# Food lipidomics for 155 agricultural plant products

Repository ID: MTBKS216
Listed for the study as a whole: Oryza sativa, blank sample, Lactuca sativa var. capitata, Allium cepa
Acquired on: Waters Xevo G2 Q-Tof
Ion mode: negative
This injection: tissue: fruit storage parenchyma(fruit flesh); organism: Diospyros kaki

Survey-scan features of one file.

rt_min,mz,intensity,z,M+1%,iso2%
9.45,134.040,1.3e2,-,-,-
9.45,195.813,3.2e2,-,-,-
9.45,243.906,2.7e2,-,-,-
9.46,219.843,4.1e2,-,-,-
9.46,121.042,1.1e2,-,-,-
9.46,146.965,4.1e2,-,-,-
9.46,159.893,2.0e2,-,-,-
9.46,195.809,2.3e2,-,-,-
9.47,181.940,1.8e2,-,-,-
9.47,245.900,1.1e2,-,-,-
9.48,243.952,2.0e2,-,-,-
9.48,224.895,1.1e2,-,-,-
9.48,162.889,1.6e2,-,-,-
9.48,101.935,1.3e2,-,-,-
9.48,123.057,1.1e2,-,-,-
9.48,185.909,2.0e2,-,-,-
9.49,243.897,1.6e2,-,-,-
9.49,148.052,1.3e2,-,-,-
9.50,221.845,2.7e2,-,-,-
9.50,324.713,1.8e2,-,-,-
9.50,106.043,1.7e2,-,-,-
9.50,159.978,1.6e2,-,-,-
9.50,255.816,2.4e2,-,-,-
9.51,201.960,1.3e2,-,-,-
9.51,138.018,1.0e2,-,-,-
9.51,101.933,2.3e2,-,-,-
9.51,180.861,1.7e2,-,-,-
9.51,299.203,4.3e2,-,-,-
9.51,144.881,3.2e2,-,-,-
9.51,430.631,1.5e2,-,-,-
9.52,231.927,1.9e2,-,-,-
9.52,182.836,1.2e2,-,-,-
9.52,167.878,1.4e2,-,-,-
9.52,174.953,9.5e1,-,-,-
9.53,157.934,1.8e2,-,-,-
9.53,160.894,1.1e2,-,-,-
9.53,146.881,9.8e1,-,-,-
9.53,199.808,2.0e2,-,-,-
9.54,243.960,1.2e2,-,-,-
9.54,245.894,1.2e2,-,-,-
9.54,257.818,2.1e2,-,-,-
9.54,255.822,1.8e2,-,-,-
9.54,134.893,1.8e2,-,-,-
9.55,144.884,2.5e2,-,-,-
9.56,107.018,1.5e2,-,-,-
9.56,485.282,3.8e2,-,-,-
9.56,219.845,2.6e2,-,-,-
9.56,159.976,1.8e2,-,-,-
9.56,121.036,1.1e2,-,-,-
9.57,204.938,1.3e2,-,-,-
9.58,112.985,1.2e2,-,-,-
9.58,144.877,3.7e2,-,-,-
9.58,142.878,1.6e2,-,-,-
9.59,245.947,1.0e2,-,-,-
9.59,199.808,2.0e2,-,-,-
9.60,136.046,2.2e2,-,-,-
9.60,146.964,4.5e2,-,-,-
9.60,691.428,1.1e2,-,-,-
9.61,182.838,1.3e2,-,-,-
9.62,158.895,2.0e2,-,-,-
9.62,187.947,1.9e2,-,-,-
9.62,695.470,1.9e2,-,-,-
9.62,144.881,3.0e2,-,-,-
9.63,243.952,1.9e2,-,-,-
9.63,286.747,2.8e2,-,-,-
9.64,148.051,9.9e1,-,-,-
9.64,219.850,4.7e2,-,-,-
9.64,159.977,2.4e2,-,-,-
9.64,195.810,2.3e2,-,-,-
9.64,255.821,1.4e2,-,-,-
9.65,143.954,1.4e2,-,-,-
9.66,197.811,2.9e2,-,-,-
9.66,691.443,1.4e2,-,-,-
9.67,121.038,1.5e2,-,-,-
9.67,221.847,1.9e2,-,-,-
9.68,109.044,2.9e2,-,-,-
9.68,255.830,2.4e2,-,-,-
9.68,159.974,2.8e2,-,-,-
9.68,142.883,2.3e2,-,-,-
9.68,669.449,1.3e2,-,-,-
9.69,320.716,3.7e2,-,-,-
9.69,136.055,1.7e2,-,-,-
9.70,139.005,1.1e2,-,-,-
9.70,133.008,1.1e2,-,-,-
9.70,219.846,3.2e2,-,-,-
9.71,226.901,1.1e2,-,-,-
9.71,204.936,1.0e2,-,-,-
9.71,670.452,9.5e1,-,-,-
9.72,146.968,2.8e2,-,-,-
9.72,137.026,1.3e2,-,-,-
9.72,134.035,2.5e2,-,-,-
9.72,319.227,1.5e2,-,-,-
9.73,130.044,1.4e2,-,-,-
9.73,157.930,1.2e2,-,-,-
9.73,146.881,1.1e2,-,-,-
9.73,106.036,1.6e2,-,-,-
9.73,136.050,1.0e2,-,-,-
9.74,695.464,1.2e2,-,-,-
9.74,320.715,3.0e2,-,-,-
9.74,106.043,1.3e2,-,-,-
9.75,357.879,1.3e2,-,-,-
9.76,195.810,2.7e2,-,-,-
9.76,130.040,1.4e2,-,-,-
9.76,134.035,1.2e2,-,-,-
9.77,257.822,1.6e2,-,-,-
9.77,182.840,1.0e2,-,-,-
9.77,197.808,3.2e2,-,-,-
9.77,107.024,1.3e2,-,-,-
9.77,124.048,1.1e2,-,-,-
9.78,164.837,1.9e2,-,-,-
9.78,187.943,1.4e2,-,-,-
9.78,261.889,1.3e2,-,-,-
9.79,221.843,2.4e2,-,-,-
9.79,318.708,1.6e2,-,-,-
9.79,286.757,1.1e2,-,-,-
9.79,121.041,1.7e2,-,-,-
9.79,180.861,1.5e2,-,-,-
9.80,320.723,3.6e2,-,-,-
9.80,221.847,1.6e2,-,-,-
9.80,106.039,1.3e2,-,-,-
9.80,243.899,2.4e2,-,-,-
9.80,494.111,1.4e2,-,-,-
9.81,695.463,1.8e2,-,-,-
9.82,144.879,3.0e2,-,-,-
9.82,124.053,1.2e2,-,-,-
9.84,130.042,2.3e2,-,-,-
9.84,127.053,1.4e2,-,-,-
9.84,156.897,1.0e2,-,-,-
9.84,137.008,2.4e2,-,-,-
9.85,157.931,1.5e2,-,-,-
9.85,101.934,1.1e2,-,-,-
9.86,199.803,2.5e2,-,-,-
9.87,320.721,2.3e2,-,-,-
9.87,139.005,1.7e2,-,-,-
9.87,162.895,1.4e2,-,-,-
9.87,669.453,3.3e2,-,-,-
9.87,195.810,2.0e2,-,-,-
9.88,144.881,3.5e2,-,-,-
9.89,322.711,3.7e2,-,-,-
9.89,187.944,2.5e2,-,-,-
9.89,144.921,2.4e2,-,-,-
9.89,222.790,1.2e2,-,-,-
9.89,671.467,2.2e2,-,-,-
9.89,142.885,2.0e2,-,-,-
9.89,123.060,1.9e2,-,-,-
9.89,121.040,1.8e2,-,-,-
9.89,286.756,1.2e2,-,-,-
9.89,115.000,1.1e2,-,-,-
9.90,146.965,3.8e2,-,-,-
9.90,136.052,9.7e1,-,-,-
9.90,144.879,3.7e2,-,-,-
9.90,245.899,1.8e2,-,-,-
9.90,145.048,1.0e2,-,-,-
9.91,231.936,2.3e2,-,-,-
9.91,197.054,1.3e2,-,-,-
9.92,669.450,2.3e2,-,-,-
9.92,243.905,1.4e2,-,-,-
9.92,152.043,1.3e2,-,-,-
9.93,134.034,3.4e2,-,-,-
9.94,142.881,3.8e2,-,-,-
9.94,221.842,3.3e2,-,-,-
9.94,135.050,1.2e2,-,-,-
9.95,320.716,4.6e2,-,-,-
9.95,197.809,4.1e2,-,-,-
9.95,160.887,2.2e2,-,-,-
9.95,243.899,1.8e2,-,-,-
9.95,695.462,1.4e2,-,-,-
9.95,110.036,1.3e2,-,-,-
9.96,159.978,2.5e2,-,-,-
9.98,142.887,1.7e2,-,-,-
9.98,231.932,1.2e2,-,-,-
9.98,324.718,2.3e2,-,-,-
9.98,106.040,1.7e2,-,-,-
9.99,124.052,1.9e2,-,-,-
9.99,157.048,1.3e2,-,-,-
10.00,146.967,3.6e2,-,-,-
10.00,219.841,4.0e2,-,-,-
10.00,197.805,2.7e2,-,-,-
10.01,669.455,2.6e2,-,-,-
10.01,201.961,2.1e2,-,-,-
10.01,148.048,2.0e2,-,-,-
10.01,138.021,9.4e1,-,-,-
10.01,219.847,3.7e2,-,-,-
10.02,195.811,3.1e2,-,-,-
10.02,261.886,1.9e2,-,-,-
10.03,324.710,2.5e2,-,-,-
10.03,255.820,1.5e2,-,-,-
10.03,133.011,1.5e2,-,-,-
10.03,261.891,1.8e2,-,-,-
10.03,670.463,1.2e2,-,-,-
10.04,146.966,3.4e2,-,-,-
10.04,695.465,2.2e2,-,-,-
10.04,182.833,1.2e2,-,-,-
10.04,160.890,9.9e1,-,-,-
10.04,195.807,2.6e2,-,-,-
10.04,137.034,2.0e2,-,-,-
10.05,119.946,1.7e2,-,-,-
10.05,257.822,1.3e2,-,-,-
10.06,101.937,1.6e2,-,-,-
10.06,169.881,9.9e1,-,-,-
10.06,245.948,9.7e1,-,-,-
10.07,144.882,3.7e2,-,-,-
10.07,344.181,1.7e2,-,-,-
10.08,324.714,2.0e2,-,-,-
10.09,243.953,2.3e2,-,-,-
10.10,142.881,2.2e2,-,-,-
10.10,130.037,1.5e2,-,-,-
10.10,106.040,1.9e2,-,-,-
10.11,182.835,1.8e2,-,-,-
10.11,485.291,1.2e2,-,-,-
10.11,193.855,2.3e2,-,-,-
10.11,695.474,2.4e2,1,43,-
10.12,150.066,1.0e2,-,-,-
10.13,219.843,4.2e2,-,-,-
10.13,139.012,1.6e2,-,-,-
10.13,182.843,1.4e2,-,-,-
10.13,324.714,4.3e2,-,-,-
10.13,101.933,1.8e2,-,-,-
10.13,145.930,1.5e2,-,-,-
10.14,134.037,1.3e2,-,-,-
10.14,139.008,1.4e2,-,-,-
10.16,119.947,1.3e2,-,-,-
10.16,109.034,1.3e2,-,-,-
10.17,144.879,4.5e2,-,-,-
10.17,485.281,1.9e2,-,-,-
10.17,318.715,1.5e2,-,-,-
10.18,320.712,2.8e2,-,-,-
10.18,187.940,1.5e2,-,-,-
10.18,219.847,3.3e2,-,-,-
10.18,195.810,3.1e2,-,-,-
10.18,216.883,9.9e1,-,-,-
10.19,157.929,1.6e2,-,-,-
10.20,261.893,1.3e2,-,-,-
10.20,255.821,3.9e2,-,-,-
10.20,107.025,1.1e2,-,-,-
10.21,257.821,2.7e2,-,-,-
10.21,137.009,2.2e2,-,-,-
10.21,320.719,3.4e2,-,-,-
10.21,121.040,1.7e2,-,-,-
10.21,144.883,1.5e2,-,-,-
10.22,197.805,4.1e2,-,-,-
10.22,430.631,1.0e2,-,-,-
10.23,102.936,1.5e2,-,-,-
10.23,182.838,2.0e2,-,-,-
10.24,144.885,3.5e2,-,-,-
10.25,136.050,1.1e2,-,-,-
10.26,106.039,2.3e2,-,-,-
10.26,137.035,1.2e2,-,-,-
10.26,197.810,3.6e2,-,-,-
10.26,107.022,1.2e2,-,-,-
10.26,124.050,1.1e2,-,-,-
10.27,101.935,1.9e2,-,-,-
10.27,231.932,1.3e2,-,-,-
10.28,255.823,2.0e2,-,-,-
10.28,142.879,3.6e2,-,-,-
10.28,162.845,1.4e2,-,-,-
10.29,159.976,2.1e2,-,-,-
10.30,243.897,2.4e2,-,-,-
10.30,695.462,2.3e2,-,-,-
10.30,119.945,9.7e1,-,-,-
10.30,146.964,4.4e2,-,-,-
10.30,322.711,2.8e2,-,-,-
10.30,144.873,4.6e2,-,-,-
10.30,195.807,3.8e2,-,-,-
10.30,318.722,2.8e2,-,-,-
10.31,197.807,3.1e2,-,-,-
10.31,300.199,1.3e2,-,-,-
10.31,123.059,1.6e2,-,-,-
10.32,219.848,4.3e2,-,-,-
10.32,494.118,1.1e2,-,-,-
10.33,162.839,2.1e2,-,-,-
10.33,492.112,1.4e2,-,-,-
10.33,223.837,1.1e2,-,-,-
10.34,134.893,1.3e2,-,-,-
10.34,197.813,3.9e2,-,-,-
10.34,320.714,3.5e2,-,-,-
10.34,695.466,1.2e2,-,-,-
10.35,159.979,2.3e2,-,-,-
10.35,243.899,1.5e2,-,-,-
10.36,134.037,2.5e2,-,-,-
10.37,324.709,1.9e2,-,-,-
10.38,101.932,1.7e2,-,-,-
10.38,494.107,1.4e2,-,-,-
10.38,123.056,9.8e1,-,-,-
10.40,221.843,3.2e2,-,-,-
10.40,671.472,1.2e2,-,-,-
10.40,223.836,1.2e2,-,-,-
10.41,146.968,3.2e2,-,-,-
10.41,106.041,1.6e2,-,-,-
10.41,187.941,1.5e2,-,-,-
10.41,115.005,1.2e2,-,-,-
10.42,142.882,2.7e2,-,-,-
10.42,113.001,2.1e2,-,-,-
10.42,136.051,2.0e2,-,-,-
10.42,322.711,4.4e2,-,-,-
10.43,221.846,2.6e2,-,-,-
10.43,139.009,1.6e2,-,-,-
10.43,134.035,1.5e2,-,-,-
10.43,123.054,2.0e2,-,-,-
10.44,261.900,1.6e2,-,-,-
10.44,324.721,1.8e2,-,-,-
10.44,130.038,1.4e2,-,-,-
10.45,148.050,1.8e2,-,-,-
10.45,691.438,1.8e2,-,-,-
10.46,320.714,3.2e2,-,-,-
10.46,101.932,2.6e2,-,-,-
10.47,144.879,1.9e2,-,-,-
10.47,695.471,1.8e2,-,-,-
10.47,134.035,1.5e2,-,-,-
10.47,255.829,9.7e1,-,-,-
10.47,133.014,4.8e2,-,-,-
10.47,430.627,3.5e2,-,-,-
10.47,187.942,2.5e2,-,-,-
10.47,159.976,1.8e2,-,-,-
10.48,243.950,3.0e2,-,-,-
10.48,124.054,2.0e2,-,-,-
10.48,200.858,1.2e2,-,-,-
10.49,186.927,2.2e2,-,-,-
10.49,146.879,1.4e2,-,-,-
10.49,139.008,1.8e2,-,-,-
10.50,485.289,1.5e2,-,-,-
10.50,123.057,1.1e2,-,-,-
10.50,119.025,3.7e2,-,-,-
10.50,257.823,1.6e2,-,-,-
10.50,182.837,1.5e2,-,-,-
10.51,219.848,3.4e2,-,-,-
10.51,127.051,1.8e2,-,-,-
10.51,144.882,3.6e2,-,-,-
10.51,300.201,1.8e2,-,-,-
10.52,101.934,1.5e2,-,-,-
10.52,320.721,3.5e2,-,-,-
10.52,243.902,2.0e2,-,-,-
10.53,255.826,2.4e2,-,-,-
10.53,157.934,1.5e2,-,-,-
10.53,322.714,4.3e2,-,-,-
10.54,219.844,2.7e2,-,-,-
10.54,142.881,2.3e2,-,-,-
10.54,107.025,1.8e2,-,-,-
10.54,158.896,1.8e2,-,-,-
10.55,180.860,1.9e2,-,-,-
10.55,146.967,2.2e2,-,-,-
10.55,148.054,1.7e2,-,-,-
10.55,106.041,1.4e2,-,-,-
10.57,195.808,1.8e2,-,-,-
10.58,142.885,3.5e2,-,-,-
10.59,324.715,1.6e2,-,-,-
10.59,121.037,1.1e2,-,-,-
10.59,146.964,4.0e2,-,-,-
10.59,197.810,3.7e2,-,-,-
10.59,199.805,2.3e2,-,-,-
10.59,320.708,2.1e2,-,-,-
10.59,133.012,1.8e2,-,-,-
10.60,195.814,2.7e2,-,-,-
10.60,187.941,2.6e2,-,-,-
10.60,123.053,2.5e2,-,-,-
10.61,320.720,4.4e2,-,-,-
10.62,695.470,1.7e2,-,-,-
10.62,300.211,1.3e2,-,-,-
10.62,101.935,9.8e1,-,-,-
10.62,157.933,1.1e2,-,-,-
10.63,322.719,3.9e2,-,-,-
10.64,162.845,2.0e2,-,-,-
10.64,130.039,1.1e2,-,-,-
10.66,159.975,1.7e2,-,-,-
10.66,107.024,3.2e2,-,-,-
10.66,146.967,3.0e2,-,-,-
10.66,195.813,2.5e2,-,-,-
10.66,121.040,1.5e2,-,-,-
10.66,324.714,1.1e2,-,-,-
10.67,139.004,2.1e2,-,-,-
10.68,197.811,4.6e2,-,-,-
10.68,133.016,2.4e2,-,-,-
10.68,255.818,2.3e2,-,-,-
10.68,671.472,2.3e2,-,-,-
10.68,257.819,2.2e2,-,-,-
10.68,199.805,1.7e2,-,-,-
10.68,695.477,2.2e2,-,-,-
10.68,492.114,1.1e2,-,-,-
10.68,202.933,9.5e1,-,-,-
10.69,142.882,3.5e2,-,-,-
10.69,122.040,1.3e2,-,-,-
10.70,146.964,3.0e2,-,-,-
10.70,106.041,1.6e2,-,-,-
10.70,243.882,1.2e2,-,-,-
10.71,430.626,2.1e2,-,-,-
10.71,319.229,1.9e2,-,-,-
10.71,221.843,2.8e2,-,-,-
10.71,199.802,2.3e2,-,-,-
10.71,300.212,1.9e2,-,-,-
10.71,146.880,1.2e2,-,-,-
10.72,157.931,2.4e2,-,-,-
10.73,195.810,3.2e2,-,-,-
10.73,146.967,3.8e2,-,-,-
10.73,148.049,2.0e2,-,-,-
10.73,243.899,1.3e2,-,-,-
10.74,201.959,2.4e2,-,-,-
10.74,219.849,3.4e2,-,-,-
10.74,124.056,1.0e2,-,-,-
10.75,123.056,2.4e2,-,-,-
10.75,195.804,1.5e2,-,-,-
